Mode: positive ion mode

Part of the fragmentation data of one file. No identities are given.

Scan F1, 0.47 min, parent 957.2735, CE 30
73.0476 <321>
75.0268 <522>
91.0580 <627>
93.0373 <816>
153.0732 <123>
167.0557 <586>
225.0430 <713>
226.0431 <189>
227.0217 <123>
239.0952 <1000>
240.0948 <338>
285.0096 <151>
295.1033 <312>
296.1042 <101>
299.0619 <383>
300.0621 <162>
313.1134 <115>
359.0277 <153>
417.0852 <229>
418.0864 <160>
491.1086 <103>
492.1055 <158>

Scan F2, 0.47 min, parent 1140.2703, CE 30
91.0580 <192>
93.0372 <1000>
95.0164 <104>
153.0732 <173>
167.0556 <385>
169.0347 <118>
211.0607 <278>
215.0890 <321>
223.0632 <126>
225.0430 <177>
239.0951 <369>
241.0742 <137>
285.0097 <129>
299.0614 <93>
342.9970 <94>
344.9763 <90>
359.0284 <112>
417.0848 <158>
594.9379 <141>
656.9548 <105>
745.0256 <117>
895.1055 <92>

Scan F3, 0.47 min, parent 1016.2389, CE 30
73.0474 <192>
75.0268 <549>
91.0580 <342>
93.0372 <1000>
153.0731 <169>
167.0554 <251>
211.0602 <62>
239.0948 <109>
283.0303 <54>
285.0099 <104>
299.0617 <97>
301.0408 <48>
342.9970 <154>
344.9767 <51>
355.0712 <69>
359.0285 <743>
361.0080 <50>
417.0856 <477>
429.0881 <45>
431.0671 <58>
491.1046 <863>
699.1129 <73>

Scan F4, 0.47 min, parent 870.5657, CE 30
75.0267 <203>
91.0579 <97>
93.0372 <472>
153.0732 <83>
167.0558 <184>
209.2052 <88>
239.0946 <86>
419.9963 <84>
459.2179 <604>
460.2249 <260>
461.2344 <106>
492.2537 <88>
503.2452 <118>
519.2386 <311>
520.2473 <91>
531.2390 <419>
533.2543 <395>
548.2805 <88>
553.0677 <97>
591.2591 <203>
592.2677 <318>
870.5646 <1000>

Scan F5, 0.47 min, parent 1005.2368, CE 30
73.0475 <169>
75.0268 <583>
91.0580 <408>
93.0372 <1000>
95.0165 <79>
153.0731 <161>
167.0556 <435>
169.0349 <82>
211.0604 <130>
215.0888 <116>
223.0634 <102>
225.0430 <122>
239.0951 <342>
240.0963 <89>
285.0098 <132>
299.0622 <82>
402.9637 <80>
417.0864 <158>
418.0863 <126>
609.9890 <95>
688.1075 <101>
760.0769 <143>

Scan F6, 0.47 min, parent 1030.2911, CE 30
73.0475 <244>
75.0267 <368>
91.0579 <421>
93.0372 <582>
153.0728 <99>
167.0555 <615>
211.0607 <96>
221.0845 <89>
225.0430 <521>
227.0223 <89>
239.0949 <1000>
241.0744 <91>
283.0308 <135>
285.0099 <166>
295.1032 <269>
299.0618 <540>
355.0707 <126>
359.0284 <224>
369.1218 <273>
417.0856 <253>
418.9949 <98>
491.1048 <229>

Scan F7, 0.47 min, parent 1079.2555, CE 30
75.0267 <558>
91.0579 <265>
93.0372 <1000>
153.0731 <178>
167.0555 <282>
211.0606 <107>
215.0888 <94>
223.0637 <73>
225.0430 <127>
239.0950 <259>
285.0098 <110>
299.0618 <99>
342.9972 <81>
359.0286 <192>
360.0289 <90>
417.0858 <368>
418.0866 <226>
491.1040 <84>
492.1044 <71>
553.1210 <68>
554.1223 <73>
762.1269 <68>

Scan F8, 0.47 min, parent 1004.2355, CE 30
73.0475 <156>
75.0267 <583>
91.0579 <365>
93.0372 <1000>
153.0731 <180>
167.0555 <375>
211.0606 <175>
215.0889 <135>
223.0636 <112>
225.0430 <125>
239.0949 <425>
241.0741 <128>
283.0301 <86>
285.0097 <148>
359.0285 <111>
402.9640 <94>
417.0855 <217>
418.9951 <145>
534.9705 <92>
608.9891 <105>
687.1050 <117>
759.0749 <137>

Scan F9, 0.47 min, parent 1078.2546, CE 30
75.0267 <616>
91.0579 <269>
93.0372 <1000>
153.0732 <187>
167.0556 <296>
169.0349 <72>
211.0606 <155>
215.0889 <113>
223.0637 <76>
225.0430 <141>
239.0949 <327>
241.0748 <70>
283.0305 <73>
285.0097 <150>
299.0617 <133>
301.0410 <74>
342.9973 <88>
344.9770 <82>
359.0286 <235>
417.0858 <497>
491.1053 <117>
553.1209 <98>

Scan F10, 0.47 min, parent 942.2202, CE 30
73.0474 <164>
75.0268 <591>
91.0580 <336>
93.0372 <1000>
111.0478 <44>
153.0731 <240>
167.0557 <228>
211.0609 <56>
223.0641 <44>
225.0429 <62>
239.0947 <194>
268.9785 <96>
283.0300 <59>
285.0100 <141>
286.9887 <36>
299.0617 <52>
355.0699 <49>
357.0489 <82>
359.0287 <102>
417.0856 <853>
418.9940 <38>
625.0906 <70>

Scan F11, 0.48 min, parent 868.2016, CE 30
73.0475 <154>
75.0267 <572>
91.0579 <444>
93.0372 <1000>
153.0729 <163>
167.0554 <649>
211.0606 <140>
239.0949 <431>
241.0737 <163>
283.0305 <303>
285.0097 <313>
299.0619 <250>
301.0409 <242>
355.0703 <154>
402.9632 <243>
417.0867 <164>
418.9950 <556>
534.9714 <389>
551.0714 <645>
552.9803 <110>
623.0418 <347>
773.1279 <186>

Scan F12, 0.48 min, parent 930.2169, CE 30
75.0267 <545>
91.0579 <235>
93.0372 <1000>
153.0731 <214>
167.0555 <581>
169.0346 <152>
211.0607 <367>
215.0891 <173>
223.0633 <135>
239.0949 <433>
285.0096 <164>
402.9646 <198>
418.9958 <180>
534.9706 <541>
536.9500 <164>
552.9810 <156>
596.9868 <312>
611.0390 <126>
613.0862 <157>
623.0414 <140>
685.0560 <419>
835.1429 <156>

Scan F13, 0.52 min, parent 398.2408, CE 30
119.0855 <11>
120.0889 <5>
398.2407 <1000>

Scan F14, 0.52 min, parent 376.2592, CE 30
57.0704 <133>
94.0626 <9>
125.0709 <11>
126.0546 <17>
208.1435 <10>
209.1279 <73>
210.1120 <5>
218.1283 <29>
219.1122 <14>
274.1908 <5>
275.1746 <49>
292.2011 <56>
293.1849 <66>
302.1852 <116>
358.2484 <12>
376.2583 <1000>

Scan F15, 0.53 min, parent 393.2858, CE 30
57.0705 <35>
209.1282 <26>
292.2010 <30>
293.1851 <31>
302.1855 <62>
376.2584 <1000>

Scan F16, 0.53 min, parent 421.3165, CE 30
57.0705 <52>
209.1280 <45>
292.2013 <44>
293.1849 <60>
302.1853 <116>
376.2584 <1000>
394.2686 <38>
421.3163 <252>

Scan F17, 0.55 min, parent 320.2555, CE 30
80.0625 <9>
209.2059 <6>
320.2559 <1000>

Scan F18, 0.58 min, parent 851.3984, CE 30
437.1936 <1000>

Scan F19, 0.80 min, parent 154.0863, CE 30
69.0341 <138>
86.0605 <1000>
154.0860 <95>

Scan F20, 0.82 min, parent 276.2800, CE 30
57.0706 <16>
58.0739 <18>
67.8947 <17>
71.0691 <21>
88.0763 <31>
106.0867 <22>
107.0903 <23>
116.9446 <15>
193.8048 <19>
209.2024 <28>
214.0811 <17>
258.2697 <47>
276.2803 <1000>

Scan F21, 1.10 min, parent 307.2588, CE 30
98.0967 <91>
113.0597 <26>
116.1071 <46>
156.1381 <156>
174.1486 <1000>
307.2586 <221>

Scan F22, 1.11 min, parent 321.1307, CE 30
190.0615 <6>
291.0445 <5>
297.0884 <5>
310.2096 <5>
321.1306 <1000>

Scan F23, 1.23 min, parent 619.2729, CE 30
321.1306 <1000>

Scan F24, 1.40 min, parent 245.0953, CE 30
125.0710 <57>
181.0970 <1000>
245.0948 <46>

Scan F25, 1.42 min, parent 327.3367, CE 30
89.0602 <39>
310.3100 <1000>
327.3363 <228>

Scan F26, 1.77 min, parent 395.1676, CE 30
57.9859 <6>
187.0570 <13>
197.2011 <28>
261.0945 <18>
377.3534 <13>
386.3495 <6>
395.1671 <1000>

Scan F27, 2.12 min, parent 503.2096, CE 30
55.9115 <38>
83.0107 <67>
95.0107 <85>
96.0184 <45>
126.0913 <43>
139.0362 <33>
156.0393 <62>
184.0338 <91>
185.0415 <93>
201.0365 <175>
203.0523 <76>
209.2073 <35>
223.1297 <33>
241.0680 <38>
259.0784 <127>
301.9169 <37>
331.0985 <177>
401.1763 <88>
409.4096 <42>
443.1872 <31>
457.2021 <32>
503.2097 <1000>

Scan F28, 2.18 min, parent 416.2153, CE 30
52.9068 <8>
104.0519 <11>
104.0552 <10>
170.8418 <8>
204.1378 <10>
219.7923 <8>
246.1097 <41>
331.1623 <369>
331.1854 <13>
343.3371 <8>
416.2151 <1000>

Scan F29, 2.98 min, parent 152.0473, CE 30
58.0658 <295>
59.0737 <401>
152.0473 <1000>

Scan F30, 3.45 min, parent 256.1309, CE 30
59.0499 <42>
98.0968 <134>
114.0914 <32>
116.1072 <46>
156.1382 <196>
174.1488 <1000>
256.1306 <186>

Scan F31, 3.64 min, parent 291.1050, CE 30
57.0279 <7>
129.0517 <8>
172.8841 <8>
291.1046 <1000>

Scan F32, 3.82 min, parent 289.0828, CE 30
74.0735 <28>
112.0996 <46>
221.0952 <54>
243.0763 <51>
277.7968 <33>
289.0826 <1000>

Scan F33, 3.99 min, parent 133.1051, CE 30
58.0658 <206>
59.0692 <209>
59.0736 <167>
60.0770 <172>
88.0221 <15>
105.0743 <5>
133.1053 <1000>

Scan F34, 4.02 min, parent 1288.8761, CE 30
118.0865 <572>
235.1652 <1000>
352.2443 <396>
469.3235 <241>
586.4028 <160>
703.4817 <107>
820.5607 <59>
937.6402 <44>
1054.7178 <33>

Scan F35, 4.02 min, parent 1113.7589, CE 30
235.1652 <1000>
236.1686 <54>
352.2442 <434>
353.2474 <37>
469.3234 <313>
470.3264 <40>
586.4026 <180>
587.4055 <28>
703.4817 <149>
704.4843 <31>
820.5607 <91>
821.5637 <25>
937.6392 <55>
1054.7196 <22>

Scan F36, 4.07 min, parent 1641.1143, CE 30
118.0865 <563>
235.1653 <1000>
236.1686 <85>
352.2443 <341>
353.2475 <46>
469.3234 <254>
470.3267 <48>
586.4026 <154>
587.4056 <39>
703.4819 <81>
820.5605 <48>
937.6393 <50>
1054.7189 <81>
1055.2194 <41>
1055.7219 <37>
1113.2585 <44>
1113.7594 <49>
1171.7981 <70>
1172.2988 <47>
1172.8008 <42>
1230.8384 <29>
1288.8776 <33>

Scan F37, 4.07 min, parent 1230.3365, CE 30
235.1651 <1000>
352.2440 <441>
469.3232 <392>
586.4023 <211>
703.4814 <172>
820.5603 <137>
937.6389 <116>
1054.7180 <77>
1171.7970 <33>

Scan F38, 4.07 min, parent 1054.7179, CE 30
235.1652 <1000>
352.2441 <392>
469.3233 <385>
586.4025 <296>
703.4815 <125>
820.5600 <52>
937.6398 <23>

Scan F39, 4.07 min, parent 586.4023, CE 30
118.0864 <1000>
235.1649 <975>
352.2438 <242>

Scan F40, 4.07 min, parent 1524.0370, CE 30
118.0864 <579>
119.0897 <24>
235.1652 <1000>
236.1685 <94>
352.2441 <376>
353.2473 <56>
469.3232 <309>
470.3263 <64>
586.4024 <167>
587.4053 <43>
703.4814 <90>
704.4846 <33>
820.5604 <50>
821.5636 <24>
937.6391 <57>
938.6423 <28>
996.6796 <27>
1054.7184 <55>
1055.2201 <28>
1055.7214 <34>
1171.7969 <32>
1172.8005 <23>

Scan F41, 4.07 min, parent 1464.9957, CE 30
235.1652 <1000>
236.1685 <43>
352.2442 <479>
353.2475 <31>
469.3234 <493>
470.3268 <47>
586.4026 <298>
587.4058 <33>
703.4817 <156>
704.4849 <21>
820.5605 <101>
937.6393 <128>
938.6444 <24>
1054.7184 <129>
1055.7233 <23>
1171.7981 <105>
1172.8010 <30>
1288.8765 <65>
1289.8801 <21>
1405.9573 <36>

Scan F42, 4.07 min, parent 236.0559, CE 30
118.0866 <1000>
119.0898 <906>

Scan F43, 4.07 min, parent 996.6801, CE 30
235.1652 <1000>
236.1685 <58>
352.2441 <425>
353.2473 <39>
469.3233 <317>
470.3264 <39>
586.4025 <222>
587.4052 <36>
703.4816 <138>
704.4846 <29>
820.5606 <57>

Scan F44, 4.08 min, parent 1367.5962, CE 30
352.2441 <1000>
353.2474 <100>
469.3233 <788>
470.3265 <135>
586.4026 <577>
587.4061 <104>
703.4818 <343>
704.4849 <90>
820.5609 <175>
937.6392 <188>
938.1418 <63>
996.1776 <170>
996.6812 <134>
1054.7195 <299>
1055.2202 <174>
1055.7205 <123>
1113.2583 <172>
1113.7589 <144>
1171.7981 <180>
1172.2976 <92>
1172.7997 <76>
1288.8765 <91>

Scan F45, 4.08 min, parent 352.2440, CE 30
118.0865 <1000>
235.1652 <332>

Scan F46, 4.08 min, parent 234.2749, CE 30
118.0865 <1000>

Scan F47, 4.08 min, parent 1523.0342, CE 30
118.0864 <533>
235.1651 <1000>
352.2440 <392>
469.3232 <312>
586.4023 <185>
703.4814 <155>
820.5602 <95>
937.6388 <91>
996.1783 <29>
1054.7188 <99>
1113.2589 <24>
1171.7974 <49>
1288.8767 <21>

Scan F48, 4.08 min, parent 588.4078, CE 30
118.0865 <1000>
119.0899 <288>
120.0908 <111>
209.2007 <72>
235.1653 <718>
236.1687 <510>
237.1704 <343>
268.8013 <45>
275.8519 <51>
352.2435 <54>
353.2476 <156>
354.2497 <159>
368.7395 <55>
392.1966 <57>

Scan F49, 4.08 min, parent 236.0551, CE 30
118.0864 <1000>
119.0896 <904>

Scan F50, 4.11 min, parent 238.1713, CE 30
118.0865 <864>
119.0898 <1000>
120.0904 <734>
121.0939 <726>
238.1728 <27>

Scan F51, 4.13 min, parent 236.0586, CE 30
118.0866 <1000>
119.0898 <896>

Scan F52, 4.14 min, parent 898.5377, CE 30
118.0865 <971>
235.1651 <1000>
352.2440 <353>
469.3233 <136>

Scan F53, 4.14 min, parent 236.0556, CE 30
118.0865 <1000>
119.0897 <897>

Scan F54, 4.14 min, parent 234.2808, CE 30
118.0866 <1000>

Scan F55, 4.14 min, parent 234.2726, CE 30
118.0866 <1000>

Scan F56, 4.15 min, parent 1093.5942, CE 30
118.0865 <866>
235.1652 <1000>
352.2442 <449>
469.3234 <333>
586.4037 <56>

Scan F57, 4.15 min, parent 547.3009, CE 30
59.0833 <33>
72.9801 <34>
118.0865 <1000>
210.0635 <37>
218.8826 <38>
235.1652 <619>
326.3644 <34>
330.1022 <41>
402.2397 <43>
426.4437 <35>

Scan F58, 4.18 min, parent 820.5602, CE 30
118.0863 <871>
235.1649 <1000>
352.2437 <472>
469.3228 <280>

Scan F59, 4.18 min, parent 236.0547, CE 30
118.0866 <1000>
119.0898 <888>

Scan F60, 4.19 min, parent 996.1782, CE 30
235.1647 <1000>
352.2435 <436>
469.3223 <312>
586.4014 <247>
703.4802 <148>
820.5590 <59>

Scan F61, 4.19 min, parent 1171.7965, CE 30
235.1651 <1000>
352.2440 <375>
469.3233 <280>
586.4023 <256>
703.4816 <151>
820.5605 <75>
937.6397 <56>
1054.7179 <33>

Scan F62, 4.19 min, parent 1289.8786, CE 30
118.0864 <659>
119.0897 <34>
235.1650 <1000>
236.1685 <112>
352.2439 <388>
353.2472 <68>
469.3231 <273>
470.3261 <70>
586.4020 <153>
587.4048 <58>
703.4808 <107>
704.4839 <57>
820.5599 <58>
821.5649 <36>
937.6400 <51>
938.6410 <34>
1054.7191 <28>

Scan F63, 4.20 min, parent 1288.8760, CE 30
235.1652 <1000>
352.2441 <436>
469.3233 <352>
586.4025 <258>
703.4816 <206>
820.5607 <107>
937.6390 <88>
1054.7180 <67>
1171.7993 <37>
